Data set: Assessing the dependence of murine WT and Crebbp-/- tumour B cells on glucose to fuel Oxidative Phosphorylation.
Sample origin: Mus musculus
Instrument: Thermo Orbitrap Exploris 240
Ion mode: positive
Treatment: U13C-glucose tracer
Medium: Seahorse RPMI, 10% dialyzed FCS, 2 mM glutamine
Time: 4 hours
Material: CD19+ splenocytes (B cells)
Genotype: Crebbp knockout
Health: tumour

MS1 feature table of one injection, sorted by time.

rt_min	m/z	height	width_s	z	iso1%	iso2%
4.15	458.670	8.9e4	24	-	-	-
4.16	370.201	5.0e5	15	1	18	-
4.16	212.088	3.3e5	29	-	-	-
4.16	353.126	6.1e4	12	-	-	-
4.18	487.285	6.6e4	6	-	-	-
4.19	194.118	9.1e5	11	-	-	-
4.19	212.138	6.4e4	26	-	-	-
4.22	262.165	1.3e5	21	-	-	-
4.22	76.076	7.9e4	20	-	-	-
4.24	194.085	1.0e6	54	-	-	-
4.24	204.118	1.8e5	10	-	-	-
4.24	130.050	1.2e5	21	-	-	-
4.29	343.190	2.6e5	18	-	-	-
4.29	196.080	6.8e4	46	-	-	-
4.29	225.185	6.8e4	69	-	-	-
4.30	244.089	5.4e4	12	-	-	-
4.32	222.108	1.7e5	14	-	-	-
4.33	328.202	6.0e4	184	-	-	-
4.35	194.084	9.8e5	28	-	-	-
4.35	212.089	3.1e5	39	-	-	-
4.35	132.103	1.7e5	7	-	-	-
4.35	315.301	1.0e5	86	-	-	-
4.35	132.099	6.1e4	14	-	-	-
4.41	103.087	8.0e5	4	-	-	-
4.41	164.143	6.4e5	5	-	-	-
4.41	221.115	2.4e5	12	-	-	-
4.41	101.071	1.8e5	6	-	-	-
4.42	527.157	6.0e4	60	-	-	-
4.42	420.332	5.9e4	63	-	-	-
4.44	218.105	8.8e4	9	-	-	-
4.44	222.118	6.9e4	11	-	-	-
4.44	175.133	5.8e4	71	-	-	-
4.44	253.180	5.1e4	180	-	-	-
4.46	194.117	8.9e5	22	1	12	-
4.46	536.141	8.5e4	7	-	-	-
4.46	183.138	5.5e4	34	-	-	-
4.47	164.143	6.4e5	4	-	-	-
4.47	162.076	3.0e5	15	-	-	-
4.47	179.005	9.3e4	11	-	-	-
4.47	204.084	9.2e4	7	-	-	-
4.47	133.079	7.9e4	16	-	-	-
4.47	294.134	6.2e4	44	-	-	-
4.47	304.175	5.2e4	8	-	-	-
4.49	95.061	1.0e6	18	-	-	-
4.49	147.092	9.7e5	7	-	-	-
4.49	212.089	2.5e5	6	-	-	-
4.49	145.049	1.1e5	13	-	-	-
4.49	394.046	9.6e4	17	-	-	-
4.49	264.159	5.4e4	29	-	-	-
4.49	179.064	5.1e4	163	-	-	-
4.50	85.029	1.6e5	15	-	-	-
4.50	215.094	1.1e5	8	-	-	-
4.50	85.028	7.3e4	12	-	-	-
4.50	216.066	5.9e4	32	-	-	-
4.50	237.185	5.7e4	152	-	-	-
4.50	759.223	5.6e4	7	-	-	-
4.52	205.120	4.5e5	14	-	-	-
4.52	316.069	7.5e4	57	-	-	-
4.53	103.087	6.5e5	5	-	-	-
4.53	124.087	3.9e5	6	-	-	-
4.53	101.071	2.8e5	4	-	-	-
4.53	87.055	7.0e4	13	-	-	-
4.53	226.994	6.0e4	38	-	-	-
4.55	204.131	6.0e5	7	1	13	99
4.55	150.128	5.1e5	57	-	-	-
4.55	204.132	3.6e5	10	-	-	-
4.55	102.092	6.4e4	31	-	-	-
4.55	406.203	6.1e4	10	-	-	-
4.57	203.085	6.2e4	34	-	-	-
4.57	72.081	5.6e4	19	-	-	-
4.57	200.128	5.1e4	40	-	-	-
4.58	204.129	7.3e5	16	1	11	80
4.58	225.148	5.2e4	58	-	-	-
4.60	122.096	6.9e5	26	-	-	-
4.60	101.095	7.2e4	12	-	-	-
4.60	782.570	6.2e4	9	-	-	-
4.60	199.169	6.0e4	205	-	-	-
4.60	267.232	5.5e4	10	-	-	-
4.63	98.071	7.7e5	4	-	-	-
4.63	85.076	5.0e5	4	-	-	-
4.63	124.087	2.2e5	7	-	-	-
4.63	380.337	6.5e4	63	-	-	-
4.63	298.097	5.1e4	29	-	-	-
4.64	118.083	3.1e5	10	-	-	-
4.64	119.083	2.0e5	12	-	-	-
4.64	189.087	1.4e5	20	-	-	-
4.64	118.104	8.6e4	7	-	-	-
4.64	117.102	7.5e4	39	-	-	-
4.64	118.078	7.1e4	10	-	-	-
4.64	536.141	5.5e4	7	-	-	-
4.64	134.106	5.3e4	16	-	-	-
4.66	80.037	7.5e4	20	-	-	-
4.66	118.068	7.4e4	17	-	-	-
4.66	194.102	5.2e4	22	-	-	-
4.67	215.094	1.3e5	5	-	-	-
4.67	167.107	6.6e4	7	-	-	-
4.67	256.166	5.3e4	12	-	-	-
4.69	235.165	8.9e4	9	-	-	-
4.69	372.207	7.7e4	11	-	-	-
4.69	371.237	5.9e4	27	-	-	-
